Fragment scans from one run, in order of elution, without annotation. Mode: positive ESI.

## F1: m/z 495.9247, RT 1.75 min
strong (>30%): 490.9026 310.9578 360.9058 401.9277 322.1113 472.9058 376.9849 326.0426 392.0265 374.9549 287.0235 292.1361 294.9112 433.9244 282.9036 392.1880 285.0754 355.2515 424.1405 493.0472 149.0274 188.0601 288.0326 338.0718 387.8876 401.0304 421.1160 291.0045

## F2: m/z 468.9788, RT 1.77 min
strong (>30%): 351.9742 369.9836 374.9846 352.9708 371.0011
medium (5-30%): 375.9969 368.8888 445.9761 353.9837 387.9929 394.0136 468.9841 371.9931 388.0640 404.8872 416.0740 315.9387 447.9553 275.9978 200.0447 340.0195 182.0122 290.8787 339.2315 370.8859 377.9829 427.2314 367.8707

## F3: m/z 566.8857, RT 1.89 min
strong (>30%): 294.9444 430.9182 362.9268 297.0042
medium (5-30%): 274.9719 306.0089 551.4787 441.9699 512.3655 393.2890 278.9243 487.0655 309.1848 313.3020 452.8867 293.0690 431.0784 431.2458 434.3299 435.6793 476.9379 431.9220 403.0022 522.2038 365.7541 320.8075 363.4182

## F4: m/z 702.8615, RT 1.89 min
strong (>30%): 430.9169 294.9290 362.9166
medium (5-30%): 565.0194 297.1177 439.0572 281.9844 347.1583 431.9033 282.1031 311.9554 496.0069 372.8882 447.9715 514.7864 559.0284 477.0256 601.8751 356.9263 288.9094 345.0005 364.1322 452.8477 498.9392 361.2566 433.9612 436.9496 556.8536

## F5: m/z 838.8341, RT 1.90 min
strong (>30%): 465.6664
medium (5-30%): 294.9296 528.6426 430.9022 148.8569 362.9211 613.8373 460.0191 408.9501 758.9854 378.9001 521.9736 473.9795 725.0836 589.8924 404.8165 263.1132 576.1728 158.9560 765.7859 301.1589 629.1525 742.1891
weak (<5%): 159.9571

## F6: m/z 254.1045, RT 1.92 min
strong (>30%): 254.1021
medium (5-30%): 92.0432 110.0640 93.0542
weak (<5%): 108.0487 94.0603 111.0653 112.0835 109.0519 118.0622 138.0735 106.0611 99.0482 78.0364 121.0919 148.0567 107.0657 119.0643 134.0685 130.1477 104.9071 132.0449 120.0714 147.0522 133.0693 141.1687 124.0147

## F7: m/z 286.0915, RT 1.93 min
strong (>30%): 286.0918
medium (5-30%): 268.0798 108.0478 284.1442 126.0528
weak (<5%): 269.0878 109.0505 124.0318 113.0448 252.0972 115.0412 116.0442 153.0101 257.8857 95.0682 98.0530 270.1424 267.1655 118.0672 151.0820 284.3214 98.0063

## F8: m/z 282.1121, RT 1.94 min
strong (>30%): 120.0515 264.0979
medium (5-30%): 265.0977 280.1166 93.0375 103.0491 121.0477 138.0620 119.0589 263.1074 122.0670 149.0179 107.0576 63.0509 146.0824 279.1783 268.1046 97.0183 262.1220 109.0475 263.9043

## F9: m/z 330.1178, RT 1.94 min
strong (>30%): 330.1169 312.1104
medium (5-30%): 123.0681 328.1292 294.1052 122.0614 313.1080 109.0412 98.9827 295.0953 128.0077 108.0397 120.0619 315.0626 150.0483 271.1066 98.8534 137.0845 222.8841 266.0954 286.1744
weak (<5%): 294.2253 264.0877 313.9608 312.3572 317.9171 311.9181

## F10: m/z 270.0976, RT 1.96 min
strong (>30%): 270.0968
medium (5-30%): 108.0426
weak (<5%): 126.0531 109.0573

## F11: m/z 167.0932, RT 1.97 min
strong (>30%): 122.0690 96.0441
medium (5-30%): 139.1027 126.0562 124.0576 109.0625 142.0660 106.0830 107.0635 110.0511 97.0439 121.0663 98.0615 108.0412 167.0897 81.0391 123.0747 124.1336

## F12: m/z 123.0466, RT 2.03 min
strong (>30%): 109.0463 96.0742

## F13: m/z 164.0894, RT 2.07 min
strong (>30%): 123.0812 164.0930 94.0558 107.0427 120.0399 119.0362 122.0537 124.0594 121.0570 108.0563 105.0491
medium (5-30%): 145.0689 130.0867 136.0535 104.0735 95.0553 96.0818 146.0899 134.0608 91.0230 96.0417 112.0420 118.0420 93.0399 122.1197 116.0418 124.9155 96.9670

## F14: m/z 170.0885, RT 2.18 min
strong (>30%): 134.0527 106.0683 107.0640 124.0664 150.0547
medium (5-30%): 120.0553 111.0462 135.0884 141.0571 96.0504 112.0345 104.0444 108.0613 105.9995 93.9430 94.0882

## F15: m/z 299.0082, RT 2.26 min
strong (>30%): 268.0859 281.0675 109.0526 108.0466 110.0379 282.0832 297.1248 131.0515 127.0786 254.1251 120.0393 128.0378 183.0685 125.0978 125.9561 280.1345
medium (5-30%): 136.0705 266.1371 107.9565 123.0786 98.0401 271.1050 283.1077 137.0568 105.0349 150.0696 95.0190 121.0378

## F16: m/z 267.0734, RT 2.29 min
strong (>30%): 110.0638 126.0300 137.0428 107.0436 120.0475 108.0364 99.0221 115.0407 92.0492 95.0525 106.0692 123.0724 125.0601 127.0803 136.0576 145.0473 118.0693
medium (5-30%): 144.0398 265.1700 105.0412 112.0968 191.0624 225.7603 112.9585

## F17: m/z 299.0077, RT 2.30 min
strong (>30%): 108.0401 281.0807 268.0831 170.0301 137.0462 97.0639 257.1093 122.9099 282.0750 123.0657 297.1345
medium (5-30%): 109.0461 99.0410 283.2268 130.0777 135.0281 283.0851 117.0697 266.0672 96.0408 111.0316 118.9146 151.9709 98.0525 269.0630 118.0613 119.0294 285.2860

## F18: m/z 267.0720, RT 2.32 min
strong (>30%): 108.0491 105.0353 267.0707 137.0430 110.0663 107.0515 122.0643 103.0478 113.0311
medium (5-30%): 91.0560 115.0145 100.0675 111.0478 124.0644 95.0761 94.0219 97.0074 250.8960 110.8756 123.0793 122.9877 145.0196 123.1600 137.1741

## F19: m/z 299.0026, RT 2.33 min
strong (>30%): 268.0863 108.0668 137.0394 281.0859 297.0806 110.0405 282.0688 297.1600 90.9431 122.0510 283.1018 124.0132 94.0363 107.9440 156.9406 118.9426 152.0750 283.0203
medium (5-30%): 267.0001 111.9527 131.9641 257.0131 147.8313 264.9790 152.8549 280.9436 270.9344 265.7757

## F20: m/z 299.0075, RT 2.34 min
strong (>30%): 268.0718 126.0490 137.0439 105.0280 125.9587 97.0312 108.0474 136.9632 96.0668 101.0284 154.9512
medium (5-30%): 151.0770 279.1320 127.0444 138.0488 273.1416 109.0303 297.0920 130.0661 122.0605 110.0550 256.1076 109.0699 119.0517 117.0530 94.0368 127.1213 282.0940

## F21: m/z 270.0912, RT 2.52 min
strong (>30%): 270.0947
medium (5-30%): 108.0458 126.0512
weak (<5%): 111.0740 123.0952 132.0768 109.0623 98.0932 136.9837 107.0682 113.9628

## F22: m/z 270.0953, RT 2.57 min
strong (>30%): 270.0957
medium (5-30%): 108.0433 126.0518
weak (<5%): 109.0502 268.0569 145.9814 133.9526 184.1875 127.0510 135.0156 98.0443 182.9974 115.0440 252.1075 106.0630

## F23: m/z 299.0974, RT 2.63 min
strong (>30%): 299.0976 137.0421 281.0867 110.0333
medium (5-30%): 282.0879 108.0477 94.0367 283.1007 268.1026 119.0341 105.0296 111.0394 138.0371 269.0721 93.0405 297.0983
weak (<5%): 121.0397 134.0578 135.0621 280.1182 107.9476 100.0698 263.1959 109.0501 254.9780 264.0874 95.0536 265.0794

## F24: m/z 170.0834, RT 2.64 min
strong (>30%): 134.0611 106.0634 94.0624
medium (5-30%): 124.0725 152.0879 135.0654 109.0506 107.0624 126.0317 105.0287 122.0778 112.0161 95.0695 97.0963 92.0411 104.0524 136.0557
weak (<5%): 133.8332

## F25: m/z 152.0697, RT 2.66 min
strong (>30%): 110.0384 109.0630 122.0592 95.0382 126.0531 121.0692 136.0326 118.0681 137.0469 94.0207 108.0373 107.0625 106.0581
medium (5-30%): 93.0688 133.0525

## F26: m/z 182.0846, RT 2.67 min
strong (>30%): 122.0630 110.0649 96.0384 109.0546
medium (5-30%): 106.0745 108.0432 97.0220 111.0724 135.0788 136.0807 120.0435 180.1045 182.0885 138.0597 94.0550 119.0525 104.0431 159.9592 110.9103 117.0493 95.0403 91.0503 93.0378 109.9906 119.1437 94.9237 97.8768
weak (<5%): 118.0860

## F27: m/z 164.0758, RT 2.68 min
strong (>30%): 100.0755 120.0641 94.0612 119.0580 146.0750 106.0581 147.0950 121.0592 132.0954 101.0567 105.0781 103.0257 118.0565
medium (5-30%): 124.0869 104.0408 123.0593 122.0525 105.8528 118.9510

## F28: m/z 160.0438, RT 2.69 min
strong (>30%): 100.0172 129.0226 101.0125 97.0086
medium (5-30%): 93.0459 128.0351 102.1280

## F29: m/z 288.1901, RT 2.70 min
strong (>30%): 288.1898
medium (5-30%): 109.0799 269.1068 273.1477 110.0585 101.0575 286.1063 100.0707 125.0661 255.0974 270.1952 254.0809 161.1205 122.0537 137.0135 112.0719 271.1426 126.0597 154.0845 97.0541 272.1830 149.0671 268.0966 120.0458
weak (<5%): 130.0649 96.0724 118.0610 123.0386

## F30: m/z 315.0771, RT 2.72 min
strong (>30%): 97.0243 137.0425
medium (5-30%): 98.0287 296.1050 110.0474 119.0346 297.0845 313.0984 136.0590 298.0815 109.0393
weak (<5%): 299.1531

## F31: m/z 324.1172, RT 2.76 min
strong (>30%): 324.1166
medium (5-30%): 306.1083 308.1270 307.1175 120.0562
weak (<5%): 322.1203 146.0940 162.0742 144.0647 298.1134 304.1593 111.0607 101.0999 294.1295 123.0482 261.0251 126.0447 186.0957 275.1096 96.0614 98.9771 105.0475 133.1170 97.9568 134.1032 109.0239 136.0853 285.0195

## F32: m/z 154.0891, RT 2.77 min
strong (>30%): 99.0864 136.0730 108.0825 93.0545 110.0312 96.0378 109.0592 104.0776 91.0500

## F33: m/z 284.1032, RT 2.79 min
strong (>30%): 153.0372 110.0359 94.0589 135.0295 105.0380 282.1125 152.0573 267.0990 108.0507 122.0593 127.0452 147.0668 97.0306 111.0371 143.1088 266.1573
medium (5-30%): 124.0321 253.1035 91.0565 95.0521 148.0677 140.0438 281.7033 112.0227 137.0486 163.1231 123.0867 128.0084

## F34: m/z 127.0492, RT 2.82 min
strong (>30%): 110.0177 111.0188 83.0469 108.0457

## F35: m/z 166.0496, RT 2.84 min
strong (>30%): 125.0693 123.0770 120.0377 94.0646 104.0751 96.9984 106.0784 108.0499 149.0176 138.0465 148.0339
medium (5-30%): 95.0651 117.0269 117.1189

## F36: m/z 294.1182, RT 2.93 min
strong (>30%): 294.1182
medium (5-30%): 278.0832 107.0511 108.0501 134.0749
weak (<5%): 122.0543 149.0656 165.0856 109.0421 260.0660 105.0687 277.0930 101.0274 148.0557 130.0736 135.0238 263.1621 110.0784 136.0364 128.0459 141.0671 135.0728 121.0343 250.0935 275.1554 119.0668 164.0603 141.9946

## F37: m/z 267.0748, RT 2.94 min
strong (>30%): 122.0616 110.0307 93.0599 120.0466 104.0514 107.0495 153.0470 145.0842 248.0744 124.0770 135.0455 123.1016 231.9708 137.0466 123.0444 265.0121 108.0377 109.9613 118.0608 92.0378 136.0602 127.0526 105.0478 94.0524
medium (5-30%): 153.8588 265.1128 148.0309 124.8804

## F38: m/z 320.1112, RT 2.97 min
strong (>30%): 320.1138 302.1024 130.0636
medium (5-30%): 271.0924 304.0944 159.0701 272.0962 303.1068 131.0620 318.1753 313.0155 269.1206 274.1134 289.0557
weak (<5%): 98.0511 96.0653 105.0460 154.0727 162.0700 110.0602 120.0495 138.0470 284.1152 114.0721 158.0548 170.0896 252.9461 277.1174

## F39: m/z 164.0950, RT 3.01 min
strong (>30%): 121.0462 120.0408 149.0673 109.0411 93.0241
medium (5-30%): 83.0441 105.0351 86.0670 122.0485 117.0562 147.1191 107.0332 125.0738 94.0342 144.0429 96.0363 92.0385 119.0288 108.0350 121.1174 95.9015 106.9540
weak (<5%): 94.1116

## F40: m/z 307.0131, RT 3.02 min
strong (>30%): 155.0776 127.0855
medium (5-30%): 99.0866 105.0325 289.1032 109.0214 290.1004 305.1428 288.0902 120.0469 291.1126 110.0687 143.9659 103.0436 106.0322 164.0888 84.0372 119.0448 263.0954 118.0638 130.0751 260.0846 272.0894 97.0701 125.0697 261.0996 284.0204 167.0777

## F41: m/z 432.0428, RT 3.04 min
strong (>30%): 307.0089 348.0352
medium (5-30%): 308.0194 305.0226 430.1491 130.0935 413.1436 366.0824 111.0377 384.0726 367.0561 292.1161 374.1310 151.0649 131.0301 313.1072 287.0346 416.1867 259.1205 389.1409 156.0516 108.0476 125.0765 302.0712 396.1808 270.9951 349.0399 355.3766

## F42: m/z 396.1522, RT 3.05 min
strong (>30%): 394.1449 110.0624 379.1601 127.0521 268.0801 307.0766 367.1644 312.0786 97.0212 108.0478 136.0730 270.2778 95.0562 94.0323 135.0825 110.9871 150.0616 100.0173 123.0758 125.0615 364.1098 104.0426 354.1086 275.9580 124.0826 266.0710 321.1017 332.1263

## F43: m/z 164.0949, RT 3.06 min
strong (>30%): 121.0483 107.0319 94.0309 164.0976
medium (5-30%): 108.0422 120.0422 96.0542 122.0484 110.0626 162.0804 118.0607 137.0793 93.0258 124.0447 145.1124 152.0323 95.0388 148.0525 106.0485 109.0354 123.0589 147.1299 153.0611 119.0645 135.0213 138.0577 149.0397
weak (<5%): 130.0347

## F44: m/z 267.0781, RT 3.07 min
strong (>30%): 91.0525 120.0482 124.0701 105.0321 122.0566 199.0432 110.0338 114.0315 127.0488 93.0717 95.0670 96.0934 128.0437 208.0784 99.0896 97.0259 106.0645 119.0575 123.0400 265.1346 115.0516 136.0647 111.0546 45.9652 108.0608 112.0659 117.0570 141.0416

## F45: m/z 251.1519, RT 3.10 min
strong (>30%): 127.0475 110.0252 110.0625
medium (5-30%): 109.0450 108.0411 97.0255 130.0726 111.0742 93.0429 96.0376 123.0711 120.0372 112.0367
weak (<5%): 133.0704 113.0229 107.0457

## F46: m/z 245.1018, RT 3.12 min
strong (>30%): 125.0705
medium (5-30%): 126.0690 181.0959 98.0558 153.0967 127.0789

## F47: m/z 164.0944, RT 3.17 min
strong (>30%): 121.0471 164.0914 120.0404 108.0437 107.0357 94.0360
medium (5-30%): 123.0620 122.0552 119.0417 105.0268 149.0736 106.0571 95.0552 96.0460 152.0266 93.0347 110.0700 125.1052 109.0588 131.9642 147.0855 118.0526 148.0788 116.0452

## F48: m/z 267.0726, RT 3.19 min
strong (>30%): 267.0751 107.0521 120.0521 110.0608 95.0074 108.0530 91.0438 123.0831 127.0480 111.0506
medium (5-30%): 103.0425 104.0421 93.0558 99.0341 251.1531 133.0392 140.0310 122.0787 248.1840 261.0191 164.0985 265.1211 137.0511 142.1293 94.0212 265.2552 108.9846

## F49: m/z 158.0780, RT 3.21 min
strong (>30%): 103.0509 115.0871 98.0522 112.0711 100.0207 130.0674 100.0715
medium (5-30%): 133.0464 128.0444 126.0323 117.0561 111.9898 109.8729 115.9072

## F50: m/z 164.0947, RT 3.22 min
strong (>30%): 121.0487 164.0974 94.0372 108.0392 120.0429 122.0527 107.0417
medium (5-30%): 119.0293 105.0600 93.0345 145.0731 123.0649 106.0391 95.0503 103.0506 150.0971 153.0370 118.0581 109.0194 152.0293 162.0744 133.0491 91.0606 92.0192 104.0619 148.0588 124.0867 138.0720

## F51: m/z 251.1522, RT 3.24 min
strong (>30%): 110.0699
medium (5-30%): 93.0386 107.0544 106.0635 95.0525 108.0463 111.0621
weak (<5%): 126.0519 123.0472

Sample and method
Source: Microbacteriaceae
Instrument: micrOTOF-Q II
This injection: setting: marine, Antarctica; extract: ethyl acetate; method: C18 reverse phase, ESI positive, micrOTOF-Q II; material: bacterial culture extract; medium: A1 liquid medium; insecticidal activity class: C
Study: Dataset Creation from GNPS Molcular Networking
